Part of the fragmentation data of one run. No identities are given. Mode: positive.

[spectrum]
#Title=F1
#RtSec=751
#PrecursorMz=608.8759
#m/z,INTENSITY
200.9509,367
226.9501,884
265.9630,424
270.9806,230
336.9246,999
362.9285,456
401.9303,281
404.9131,447
430.9111,246
447.9204,332

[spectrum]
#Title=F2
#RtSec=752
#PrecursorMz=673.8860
#m/z,INTENSITY
129.9826,148
200.9499,393
226.9485,999
265.9611,648
266.9597,155
281.1635,146
336.9240,276
362.9197,219
430.9198,271
434.2421,158

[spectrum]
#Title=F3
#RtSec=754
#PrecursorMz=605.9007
#m/z,INTENSITY
129.9879,172
158.9631,240
200.9500,999
226.9485,370
265.9615,616
275.0859,97
324.3421,109
333.0194,116
336.9216,139
363.1745,107

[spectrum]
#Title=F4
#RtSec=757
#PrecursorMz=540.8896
#m/z,INTENSITY
90.9748,137
120.0892,120
158.9628,254
159.9661,152
198.9786,127
200.9516,999
242.9306,145
268.9525,130
306.9419,137
336.9352,130

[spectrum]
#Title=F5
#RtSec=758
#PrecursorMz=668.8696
#m/z,INTENSITY
158.9616,237
226.9509,999
227.9601,119
294.9345,163
362.9265,776
430.9172,576
431.9189,140
498.9155,323
566.8894,519
635.8745,128

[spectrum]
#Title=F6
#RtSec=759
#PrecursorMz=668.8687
#m/z,INTENSITY
158.9645,226
226.9514,999
227.9606,208
362.9287,364
430.9174,494
431.9206,145
498.9001,344
566.8860,319
567.8738,132
634.8651,221

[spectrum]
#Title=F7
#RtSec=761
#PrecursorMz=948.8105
#m/z,INTENSITY
226.9493,999
404.9183,574
430.9128,644
472.9211,513
498.8976,451
537.9257,412
538.9103,399
540.8889,408
673.8937,381
676.8758,430

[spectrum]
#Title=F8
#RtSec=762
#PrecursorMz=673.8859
#m/z,INTENSITY
129.9866,223
158.9606,277
200.9533,467
221.9805,174
226.9530,736
265.9642,999
336.9362,375
362.9259,195
516.8682,168
671.5955,179

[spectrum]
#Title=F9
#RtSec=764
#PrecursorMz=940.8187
#m/z,INTENSITY
91.9881,201
226.9523,999
362.9309,286
430.9177,405
498.9114,192
566.8969,332
634.8792,160
702.8647,211
770.8692,196
838.8663,177

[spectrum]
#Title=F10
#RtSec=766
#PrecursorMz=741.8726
#m/z,INTENSITY
158.9664,261
200.9529,363
226.9506,999
265.9625,604
333.9527,202
336.9344,648
362.9315,202
401.9411,261
430.9281,249
469.9280,195

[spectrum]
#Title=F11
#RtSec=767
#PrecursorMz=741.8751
#m/z,INTENSITY
200.9524,210
226.9543,999
265.9650,672
294.9405,185
333.9501,176
336.9326,199
362.9341,325
404.9104,190
472.8860,215
702.8673,193

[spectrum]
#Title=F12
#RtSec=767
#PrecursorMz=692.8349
#m/z,INTENSITY
96.8564,189
216.9241,473
226.9508,999
227.9540,279
265.9582,197
294.9467,247
336.9355,203
351.1783,189
352.8961,340
638.8833,180

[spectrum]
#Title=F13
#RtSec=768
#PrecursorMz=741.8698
#m/z,INTENSITY
226.9497,901
243.9375,183
265.9604,999
333.9470,272
336.9249,535
362.8758,166
362.9268,424
401.9400,338
404.9239,358
537.9235,169

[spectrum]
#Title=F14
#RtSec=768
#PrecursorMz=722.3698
#m/z,INTENSITY
158.9610,404
226.9508,999
227.9589,306
265.9526,296
294.9311,441
362.9250,420
364.9335,282
379.9313,367
430.9140,310
447.9068,427

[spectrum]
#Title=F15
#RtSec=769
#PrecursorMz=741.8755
#m/z,INTENSITY
200.9529,253
216.9306,165
226.9500,999
265.9629,540
294.9412,216
362.9288,508
375.9486,172
401.9336,533
404.9190,331
498.9088,230

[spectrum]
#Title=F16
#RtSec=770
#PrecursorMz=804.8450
#m/z,INTENSITY
158.9609,307
226.9503,999
293.1269,171
362.9257,369
363.9170,138
430.9128,513
498.9091,299
566.8859,321
634.8734,189
702.8609,303

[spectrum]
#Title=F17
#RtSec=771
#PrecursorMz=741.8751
#m/z,INTENSITY
197.9731,297
226.9487,999
265.9574,342
336.9261,877
362.9253,458
378.9170,222
381.2910,222
404.9190,235
430.9081,284
498.8994,219

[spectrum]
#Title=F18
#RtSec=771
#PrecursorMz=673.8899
#m/z,INTENSITY
130.9895,119
158.9596,194
200.9491,427
226.9491,999
227.9563,120
265.9629,380
336.9266,196
408.8915,130
434.9079,122
448.9271,113

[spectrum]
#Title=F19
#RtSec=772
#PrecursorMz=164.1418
#m/z,INTENSITY
106.0701,128
120.0782,464
121.0878,357
134.0938,999
135.1016,714
136.1060,225
148.1111,217
149.1155,365
150.1218,241
164.1430,192

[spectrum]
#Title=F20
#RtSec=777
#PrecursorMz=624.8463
#m/z,INTENSITY
158.9593,171
200.9506,400
216.9151,183
226.9488,999
269.9915,166
270.9604,157
295.9368,166
336.9127,231
362.9331,171
407.4869,197

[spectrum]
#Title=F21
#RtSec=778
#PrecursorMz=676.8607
#m/z,INTENSITY
200.9521,423
226.9480,543
265.9571,450
336.9258,999
362.9213,358
401.9269,367
404.9096,820
431.9151,277
472.8937,280
498.9001,230

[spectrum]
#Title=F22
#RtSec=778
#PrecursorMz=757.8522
#m/z,INTENSITY
158.9634,298
226.9508,999
362.9297,254
430.9030,330
469.9151,286
488.8640,231
498.8905,383
566.8815,269
744.8494,260
754.6334,175

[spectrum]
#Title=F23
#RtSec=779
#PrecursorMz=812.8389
#m/z,INTENSITY
158.9641,408
226.9460,999
265.9579,274
404.9167,302
430.9088,304
472.8940,315
537.9155,337
540.8894,297
566.8781,254
608.8815,254

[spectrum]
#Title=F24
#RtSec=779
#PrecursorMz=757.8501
#m/z,INTENSITY
158.9645,342
226.9483,999
362.9236,342
420.8901,538
430.9119,419
498.8960,268
556.8584,264
608.8814,280
608.9718,226
744.8430,264

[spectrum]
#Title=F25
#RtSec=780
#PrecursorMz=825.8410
#m/z,INTENSITY
106.9472,177
226.9465,999
265.9618,165
345.3139,171
430.9099,615
476.0325,168
556.8647,252
624.8511,354
676.9021,171
760.9389,195

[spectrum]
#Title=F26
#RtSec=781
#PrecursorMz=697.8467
#m/z,INTENSITY
158.9642,267
226.9483,999
294.9406,129
362.9274,449
430.9120,648
488.8599,204
540.8728,245
560.8735,131
624.8789,134
692.8273,143

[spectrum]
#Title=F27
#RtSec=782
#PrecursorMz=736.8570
#m/z,INTENSITY
158.9609,239
226.9470,999
294.9349,156
362.9256,401
430.9113,557
431.9160,152
498.9019,224
566.8900,236
634.8751,255
702.8599,135

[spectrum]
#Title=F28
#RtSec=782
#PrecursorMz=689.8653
#m/z,INTENSITY
158.9622,398
226.9486,999
265.9586,252
352.8917,198
362.9218,267
430.9118,210
472.8954,200
487.9124,156
488.8492,208
608.8784,178

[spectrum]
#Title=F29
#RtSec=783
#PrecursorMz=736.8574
#m/z,INTENSITY
158.9621,176
226.9478,999
294.9347,158
362.9261,333
430.9107,755
498.9016,288
566.8896,258
567.8875,128
634.8756,353
702.8638,126

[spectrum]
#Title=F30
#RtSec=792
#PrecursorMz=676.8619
#m/z,INTENSITY
158.9615,675
200.9478,707
226.9497,875
242.9237,456
336.9257,999
362.9271,353
404.9140,819
430.9133,782
472.9008,982
540.8884,378

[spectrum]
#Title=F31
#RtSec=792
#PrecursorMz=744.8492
#m/z,INTENSITY
158.9639,330
200.9513,317
226.9484,999
242.9248,189
336.9256,694
362.9247,636
404.9105,398
430.9167,235
472.9015,197
582.8774,150

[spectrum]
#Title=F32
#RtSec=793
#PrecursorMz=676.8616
#m/z,INTENSITY
158.9790,162
200.9731,999
226.9742,512
242.9525,288
244.9562,106
294.9689,124
336.9623,769
362.9684,305
404.9545,192
430.9607,111

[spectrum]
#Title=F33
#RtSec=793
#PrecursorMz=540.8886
#m/z,INTENSITY
90.9994,65
158.9818,67
174.9578,118
200.9725,999
226.9718,179
242.9533,91
280.9167,56
312.1317,62
372.9432,88
538.4055,70

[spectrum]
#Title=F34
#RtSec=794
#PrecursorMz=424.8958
#m/z,INTENSITY
90.9864,112
194.9523,101
220.9562,999
226.9709,199
232.9133,119
238.9718,145
244.8978,116
260.9501,125
288.9516,147
369.2483,123

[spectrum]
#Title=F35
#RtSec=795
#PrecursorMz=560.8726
#m/z,INTENSITY
158.9783,67
220.9579,301
226.9759,245
238.9691,54
288.9523,999
289.9550,69
290.9565,50
304.9624,49
330.9424,50
486.9250,48

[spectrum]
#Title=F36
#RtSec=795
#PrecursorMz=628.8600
#m/z,INTENSITY
158.9815,94
220.9593,279
226.9754,101
288.9535,999
289.9591,71
290.9580,69
356.9494,163
398.9600,56
424.9444,147
492.9297,81

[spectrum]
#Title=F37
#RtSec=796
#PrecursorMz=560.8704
#m/z,INTENSITY
140.1492,75
220.9333,501
226.9524,167
238.9441,72
288.9214,999
289.9212,244
378.8501,83
433.8534,73
442.8746,75
486.7921,73

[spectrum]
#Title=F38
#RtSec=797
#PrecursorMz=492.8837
#m/z,INTENSITY
214.9167,263
220.9336,999
224.9510,193
244.8963,181
288.9215,631
289.9212,193
304.9059,178
308.9357,178
350.8981,208
401.2082,169

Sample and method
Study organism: Scleractinia
Instrument: maXis
Preparation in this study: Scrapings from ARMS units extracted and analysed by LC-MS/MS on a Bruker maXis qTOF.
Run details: method: maXis qTOF LC-MS; setting: coral reef with pH gradient, Papua New Guinea; material: ARMS unit scrapings
Study: Papua New Guinea pH gradient ARMS
Accession: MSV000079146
